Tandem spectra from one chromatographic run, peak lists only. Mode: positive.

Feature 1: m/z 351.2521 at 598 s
95.085 ... 12%
109.101 ... 17%
121.101 ... 11%
123.116 ... 26%
149.132 ... 11%
167.143 ... 15%
185.117 ... 12%
187.147 ... 10%
195.173 ... 13%
201.163 ... 26%
213.126 ... 14%
241.194 ... 19%
255.210 ... 12%
261.184 ... 18%
273.220 ... 21%
283.205 ... 76%
301.215 ... 56%
315.230 ... 30%
319.225 ... 22%
333.242 ... 100%
333.279 ... 11%
351.254 ... 73%

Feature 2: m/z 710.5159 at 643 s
61.919 ... 4%
440.203 ... 7%
468.484 ... 4%
495.263 ... 15%
496.268 ... 64%
497.271 ... 81%
551.326 ... 7%
552.330 ... 58%
553.334 ... 100%
588.260 ... 4%
608.390 ... 9%
609.396 ... 39%
665.452 ... 6%

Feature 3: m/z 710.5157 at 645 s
57.944 ... 3%
114.879 ... 3%
149.130 ... 5%
168.172 ... 3%
188.985 ... 3%
200.820 ... 3%
341.839 ... 3%
364.418 ... 3%
440.205 ... 14%
441.206 ... 9%
495.268 ... 19%
496.267 ... 86%
497.271 ... 97%
512.824 ... 3%
551.323 ... 9%
552.330 ... 53%
553.332 ... 100%
584.989 ... 4%
608.383 ... 8%
609.397 ... 25%

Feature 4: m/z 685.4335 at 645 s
670.400 ... 1%
685.433 ... 100%

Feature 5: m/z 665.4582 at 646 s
133.147 ... 2%
158.020 ... 2%
209.041 ... 2%
219.893 ... 2%
384.145 ... 3%
439.202 ... 4%
440.206 ... 17%
441.209 ... 12%
495.266 ... 15%
496.267 ... 72%
497.270 ... 100%
552.329 ... 19%
553.333 ... 43%
609.393 ... 7%

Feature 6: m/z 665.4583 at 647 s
299.211 ... 2%
439.196 ... 5%
440.206 ... 13%
441.208 ... 14%
495.263 ... 13%
496.268 ... 69%
497.271 ... 100%
552.330 ... 19%
553.333 ... 43%
609.399 ... 7%

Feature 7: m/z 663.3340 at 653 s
543.385 ... 3%
544.389 ... 1%
663.334 ... 100%

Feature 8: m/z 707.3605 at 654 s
587.411 ... 3%
588.413 ... 1%
707.360 ... 100%

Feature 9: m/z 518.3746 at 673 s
305.132 ... 3%
361.191 ... 100%
417.253 ... 83%
418.983 ... 3%
444.452 ... 2%
473.317 ... 24%
518.373 ... 72%

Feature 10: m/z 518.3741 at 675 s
57.968 ... 2%
69.985 ... 3%
97.998 ... 3%
149.994 ... 3%
153.935 ... 2%
158.908 ... 3%
164.967 ... 3%
168.115 ... 2%
203.110 ... 2%
229.793 ... 3%
254.059 ... 3%
291.013 ... 3%
361.191 ... 20%
371.365 ... 2%
413.127 ... 3%
417.254 ... 14%
473.313 ... 5%
518.374 ... 100%

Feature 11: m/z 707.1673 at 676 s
104.948 ... 5%
121.100 ... 5%
121.907 ... 4%
281.251 ... 4%
423.203 ... 5%
435.775 ... 4%
559.622 ... 5%
707.169 ... 100%

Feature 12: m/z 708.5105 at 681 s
74.097 ... 2%
123.116 ... 2%
151.898 ... 2%
213.185 ... 2%
268.026 ... 3%
439.200 ... 9%
459.891 ... 2%
495.265 ... 95%
505.536 ... 2%
551.326 ... 100%
599.998 ... 2%
607.390 ... 32%
663.449 ... 4%
671.791 ... 3%
672.938 ... 2%

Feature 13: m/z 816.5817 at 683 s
129.054 ... 10%
130.923 ... 3%
139.074 ... 3%
147.064 ... 12%
149.992 ... 4%
161.871 ... 4%
183.101 ... 4%
201.112 ... 35%
240.262 ... 5%
313.236 ... 100%
319.695 ... 4%
385.179 ... 4%
401.215 ... 39%
497.121 ... 4%
594.064 ... 4%
720.878 ... 3%

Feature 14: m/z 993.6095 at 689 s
70.972 ... 1%
91.965 ... 1%
129.054 ... 2%
201.111 ... 4%
240.166 ... 2%
313.236 ... 11%
314.237 ... 3%
330.376 ... 1%
401.216 ... 4%
405.912 ... 2%
481.274 ... 20%
482.276 ... 3%
525.580 ... 2%
535.323 ... 15%
536.328 ... 5%
681.378 ... 12%
682.371 ... 3%
735.418 ... 5%
736.420 ... 3%
881.468 ... 3%
931.836 ... 2%
993.608 ... 100%

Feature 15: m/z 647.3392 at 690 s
109.101 ... 1%
113.974 ... 1%
114.982 ... 1%
171.930 ... 1%
195.098 ... 1%
225.091 ... 2%
226.099 ... 1%
243.102 ... 1%
391.208 ... 4%
453.353 ... 1%
467.371 ... 1%
475.338 ... 4%
489.354 ... 4%
527.390 ... 3%
647.339 ... 100%

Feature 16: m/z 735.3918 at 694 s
65.092 ... 1%
70.040 ... 1%
132.984 ... 1%
150.000 ... 1%
197.847 ... 1%
252.069 ... 1%
275.004 ... 1%
393.341 ... 1%
417.191 ... 1%
443.284 ... 1%
526.019 ... 1%
615.442 ... 3%
735.391 ... 100%

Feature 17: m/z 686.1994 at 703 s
91.057 ... 42%
114.073 ... 9%
149.044 ... 10%
167.055 ... 35%
221.083 ... 9%
225.042 ... 27%
227.024 ... 8%
227.037 ... 8%
239.094 ... 48%
240.095 ... 14%
241.091 ... 17%
285.007 ... 10%
299.060 ... 21%
301.059 ... 16%
355.068 ... 27%
356.069 ... 15%
357.066 ... 30%
359.027 ... 87%
360.027 ... 50%
361.025 ... 100%
420.991 ... 11%
431.085 ... 13%

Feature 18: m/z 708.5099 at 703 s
54.912 ... 2%
59.028 ... 3%
84.119 ... 3%
85.101 ... 3%
125.879 ... 3%
127.124 ... 3%
259.288 ... 3%
403.398 ... 3%
439.197 ... 7%
460.152 ... 3%
495.264 ... 99%
521.428 ... 3%
551.326 ... 100%
590.985 ... 3%
593.801 ... 3%
607.388 ... 35%
663.449 ... 3%

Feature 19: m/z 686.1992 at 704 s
91.057 ... 41%
114.073 ... 14%
149.044 ... 11%
167.055 ... 34%
223.062 ... 9%
225.043 ... 24%
226.042 ... 8%
239.094 ... 47%
240.096 ... 15%
241.092 ... 19%
268.977 ... 8%
285.008 ... 9%
299.061 ... 21%
301.058 ... 15%
355.070 ... 24%
356.070 ... 18%
357.068 ... 31%
359.027 ... 85%
360.028 ... 39%
361.025 ... 100%
420.989 ... 9%
431.087 ... 12%

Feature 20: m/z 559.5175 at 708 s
559.419 ... 13%
559.515 ... 100%

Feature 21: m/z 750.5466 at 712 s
54.062 ... 4%
63.093 ... 4%
71.998 ... 4%
77.929 ... 4%
223.064 ... 4%
283.260 ... 18%
285.886 ... 4%
327.716 ... 4%
368.857 ... 4%
411.699 ... 4%
523.542 ... 4%
535.972 ... 5%
550.863 ... 4%
576.815 ... 4%
671.187 ... 6%
690.241 ... 4%
750.545 ... 100%

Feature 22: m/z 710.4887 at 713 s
87.893 ... 3%
160.161 ... 2%
199.169 ... 5%
204.155 ... 2%
254.867 ... 2%
276.268 ... 26%
294.277 ... 3%
439.201 ... 5%
443.930 ... 2%
479.233 ... 28%
489.540 ... 2%
495.265 ... 10%
496.267 ... 5%
497.242 ... 40%
535.295 ... 77%
551.322 ... 4%
552.327 ... 5%
553.305 ... 38%
591.357 ... 100%
609.369 ... 11%
647.419 ... 89%
670.935 ... 3%

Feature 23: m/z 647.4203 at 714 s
110.914 ... 10%
133.137 ... 9%
178.020 ... 11%
189.949 ... 10%
268.723 ... 10%
305.812 ... 15%
315.205 ... 9%
397.316 ... 9%
398.390 ... 10%
475.329 ... 10%
479.232 ... 23%
521.578 ... 10%
535.295 ... 100%
591.360 ... 62%
632.046 ... 10%

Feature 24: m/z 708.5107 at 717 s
58.007 ... 2%
66.049 ... 2%
73.041 ... 3%
180.063 ... 3%
227.199 ... 22%
282.186 ... 3%
294.815 ... 3%
311.294 ... 5%
317.757 ... 3%
320.008 ... 3%
326.272 ... 3%
439.202 ... 10%
495.264 ... 100%
503.919 ... 2%
551.326 ... 96%
565.848 ... 3%
607.386 ... 38%
615.042 ... 3%
663.437 ... 3%
668.916 ... 3%

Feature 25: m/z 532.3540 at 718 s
62.051 ... 5%
90.102 ... 5%
96.013 ... 4%
241.978 ... 5%
319.110 ... 8%
375.171 ... 100%
431.233 ... 53%
464.410 ... 4%
487.295 ... 12%

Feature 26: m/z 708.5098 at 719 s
67.072 ... 3%
86.901 ... 3%
135.911 ... 2%
172.059 ... 2%
195.901 ... 2%
223.212 ... 2%
227.199 ... 8%
239.180 ... 2%
270.842 ... 2%
271.303 ... 3%
283.828 ... 2%
287.801 ... 2%
311.291 ... 4%
346.736 ... 2%
361.669 ... 2%
381.228 ... 3%
386.013 ... 2%
395.196 ... 3%
439.199 ... 7%
495.264 ... 100%
551.327 ... 99%
607.390 ... 35%

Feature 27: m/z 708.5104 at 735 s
81.083 ... 2%
89.903 ... 3%
111.064 ... 2%
126.104 ... 3%
133.085 ... 2%
196.766 ... 4%
221.068 ... 3%
277.062 ... 3%
296.188 ... 3%
330.240 ... 2%
340.001 ... 3%
439.201 ... 10%
446.719 ... 3%
495.264 ... 100%
511.329 ... 3%
534.360 ... 3%
551.326 ... 100%
607.388 ... 30%
637.805 ... 2%
648.350 ... 2%
663.444 ... 5%

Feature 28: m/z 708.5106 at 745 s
68.942 ... 2%
70.095 ... 3%
72.017 ... 2%
94.935 ... 3%
102.086 ... 3%
119.937 ... 3%
134.156 ... 3%
138.967 ... 3%
167.160 ... 3%
186.190 ... 3%
244.124 ... 3%
249.035 ... 4%
439.202 ... 9%
495.265 ... 100%
551.327 ... 99%
607.391 ... 33%

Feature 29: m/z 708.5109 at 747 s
73.933 ... 3%
76.937 ... 3%
104.967 ... 2%
114.865 ... 2%
194.118 ... 3%
380.193 ... 3%
439.203 ... 6%
495.264 ... 95%
551.326 ... 100%
584.630 ... 3%
597.744 ... 3%
607.390 ... 36%
614.990 ... 3%
663.444 ... 4%

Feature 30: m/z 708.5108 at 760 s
55.021 ... 3%
101.036 ... 3%
126.942 ... 2%
186.131 ... 3%
190.091 ... 2%
276.783 ... 3%
391.966 ... 3%
439.201 ... 9%
480.470 ... 3%
495.264 ... 100%
551.327 ... 97%
607.390 ... 31%

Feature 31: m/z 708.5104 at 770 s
61.941 ... 3%
80.078 ... 3%
120.060 ... 3%
127.126 ... 5%
133.085 ... 3%
199.177 ... 3%
220.139 ... 3%
277.261 ... 3%
326.739 ... 3%
344.685 ... 4%
385.283 ... 3%
387.347 ... 3%
397.162 ... 3%
437.341 ... 3%
439.203 ... 8%
448.942 ... 3%
495.265 ... 100%
547.768 ... 3%
551.327 ... 94%
555.246 ... 4%
607.390 ... 34%
663.448 ... 4%

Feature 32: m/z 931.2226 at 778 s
61.986 ... 5%
63.009 ... 5%
73.949 ... 6%
86.055 ... 6%
86.115 ... 6%
95.903 ... 10%
204.773 ... 5%
230.822 ... 6%
268.285 ... 6%
297.019 ... 6%
298.945 ... 6%
316.332 ... 6%
347.224 ... 6%
361.763 ... 6%
372.029 ... 6%
402.762 ... 6%
524.711 ... 6%
535.673 ... 5%
731.023 ... 6%
813.449 ... 6%
931.221 ... 100%

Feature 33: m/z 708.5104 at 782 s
56.977 ... 2%
72.102 ... 3%
81.060 ... 3%
138.983 ... 3%
157.143 ... 3%
162.122 ... 3%
227.201 ... 5%
439.202 ... 9%
477.986 ... 3%
495.264 ... 100%
551.327 ... 95%
562.695 ... 3%
607.390 ... 29%
663.445 ... 5%
672.464 ... 3%

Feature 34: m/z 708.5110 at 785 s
70.971 ... 3%
76.029 ... 3%
93.871 ... 3%
99.953 ... 3%
134.016 ... 4%
152.030 ... 4%
157.936 ... 2%
181.156 ... 3%
199.167 ... 3%
234.790 ... 3%
248.976 ... 3%
303.041 ... 3%
305.836 ... 3%
439.201 ... 9%
456.658 ... 3%
495.264 ... 90%
511.355 ... 3%
512.323 ... 3%
551.327 ... 100%
607.389 ... 28%
682.508 ... 3%
684.490 ... 3%

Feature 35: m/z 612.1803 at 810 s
91.057 ... 37%
114.072 ... 11%
149.044 ... 9%
167.055 ... 29%
239.094 ... 51%
240.094 ... 17%
241.091 ... 23%
268.977 ... 9%
285.008 ... 24%
286.008 ... 10%
287.010 ... 13%
299.061 ... 33%
300.062 ... 20%
301.058 ... 30%
303.018 ... 12%
305.018 ... 9%
355.068 ... 56%
356.069 ... 32%
357.066 ... 100%
373.080 ... 10%
375.078 ... 21%
420.992 ... 21%

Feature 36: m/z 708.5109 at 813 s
53.893 ... 3%
69.033 ... 3%
72.902 ... 3%
91.935 ... 3%
91.966 ... 3%
149.988 ... 3%
183.097 ... 3%
208.952 ... 3%
214.790 ... 3%
232.174 ... 3%
241.238 ... 3%
277.118 ... 3%
279.811 ... 3%
388.379 ... 3%
439.201 ... 12%
495.265 ... 96%
500.494 ... 3%
551.327 ... 100%
607.390 ... 36%
663.448 ... 5%

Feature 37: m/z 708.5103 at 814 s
57.913 ... 3%
62.041 ... 3%
63.017 ... 3%
81.887 ... 3%
90.925 ... 3%
92.074 ... 2%
118.096 ... 3%
121.873 ... 3%
158.823 ... 3%
165.908 ... 3%
196.192 ... 3%
216.073 ... 3%
334.336 ... 3%
378.063 ... 4%
439.200 ... 8%
495.265 ... 100%
517.330 ... 3%
551.327 ... 95%
607.389 ... 36%
644.544 ... 3%
653.686 ... 3%

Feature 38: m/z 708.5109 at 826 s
52.912 ... 3%
78.024 ... 3%
103.059 ... 3%
114.842 ... 3%
220.049 ... 3%
329.709 ... 3%
439.201 ... 7%
495.265 ... 100%
551.327 ... 96%
564.298 ... 3%
599.471 ... 5%
607.391 ... 28%
641.747 ... 3%
688.138 ... 3%

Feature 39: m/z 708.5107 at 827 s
59.924 ... 3%
71.100 ... 3%
107.087 ... 3%
255.068 ... 3%
286.892 ... 4%
348.157 ... 3%
426.186 ... 3%
439.203 ... 12%
492.942 ... 4%
495.265 ... 99%
531.525 ... 4%
551.327 ... 100%
607.390 ... 33%
663.448 ... 7%

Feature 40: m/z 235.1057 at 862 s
111.053 ... 19%
113.963 ... 1%
131.974 ... 2%
151.039 ... 48%
159.116 ... 1%
175.111 ... 1%
177.127 ... 1%
199.148 ... 1%
211.927 ... 2%
217.122 ... 1%
217.158 ... 1%
226.894 ... 1%
229.928 ... 1%
235.106 ... 100%

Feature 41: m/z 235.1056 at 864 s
111.053 ... 19%
113.964 ... 2%
131.974 ... 1%
151.039 ... 47%
189.164 ... 1%
211.928 ... 2%
217.122 ... 2%
217.158 ... 3%
226.894 ... 1%
229.929 ... 1%
235.106 ... 100%

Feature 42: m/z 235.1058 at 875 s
111.053 ... 16%
113.963 ... 1%
131.973 ... 1%
151.039 ... 50%
189.126 ... 1%
207.052 ... 1%
211.925 ... 1%
217.121 ... 1%
217.158 ... 3%
235.106 ... 100%

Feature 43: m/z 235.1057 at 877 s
111.053 ... 17%
131.973 ... 1%
151.038 ... 48%
159.116 ... 1%
175.110 ... 2%
189.127 ... 1%
189.163 ... 1%
211.927 ... 1%
217.085 ... 1%
217.121 ... 1%
217.158 ... 2%
235.106 ... 100%

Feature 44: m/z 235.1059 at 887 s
111.053 ... 18%
131.974 ... 1%
151.039 ... 48%
159.117 ... 1%
175.148 ... 1%
189.090 ... 1%
207.053 ... 1%
217.159 ... 2%
235.106 ... 100%

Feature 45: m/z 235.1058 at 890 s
111.053 ... 16%
113.963 ... 1%
151.038 ... 49%
175.112 ... 1%
199.148 ... 1%
211.929 ... 1%
217.159 ... 2%
235.106 ... 100%

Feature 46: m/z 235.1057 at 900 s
111.053 ... 17%
151.039 ... 47%
217.123 ... 1%
217.158 ... 2%
235.106 ... 100%

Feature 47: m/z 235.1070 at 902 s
111.053 ... 16%
147.116 ... 1%
151.039 ... 44%
159.115 ... 1%
175.110 ... 1%
175.147 ... 1%
193.120 ... 1%
217.121 ... 1%
217.157 ... 2%
235.106 ... 100%

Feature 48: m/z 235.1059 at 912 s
58.062 ... 2%
60.034 ... 2%
97.057 ... 2%
102.885 ... 2%
111.053 ... 13%
120.039 ... 2%
122.930 ... 2%
135.163 ... 2%
151.039 ... 50%
166.840 ... 2%
179.017 ... 2%
199.193 ... 2%
207.101 ... 2%
217.123 ... 2%
217.158 ... 3%
235.106 ... 100%

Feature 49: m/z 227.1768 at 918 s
100.112 ... 63%
117.138 ... 2%
209.165 ... 45%
227.175 ... 100%

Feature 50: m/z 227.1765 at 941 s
100.112 ... 58%
117.138 ... 2%
209.164 ... 42%
227.175 ... 100%

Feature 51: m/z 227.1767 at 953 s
100.112 ... 60%
117.138 ... 2%
209.164 ... 41%
227.175 ... 100%

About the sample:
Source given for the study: environmental samples
Mass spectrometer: LTQ Orbitrap Elite
Material: sea spray aerosol on filter
Title: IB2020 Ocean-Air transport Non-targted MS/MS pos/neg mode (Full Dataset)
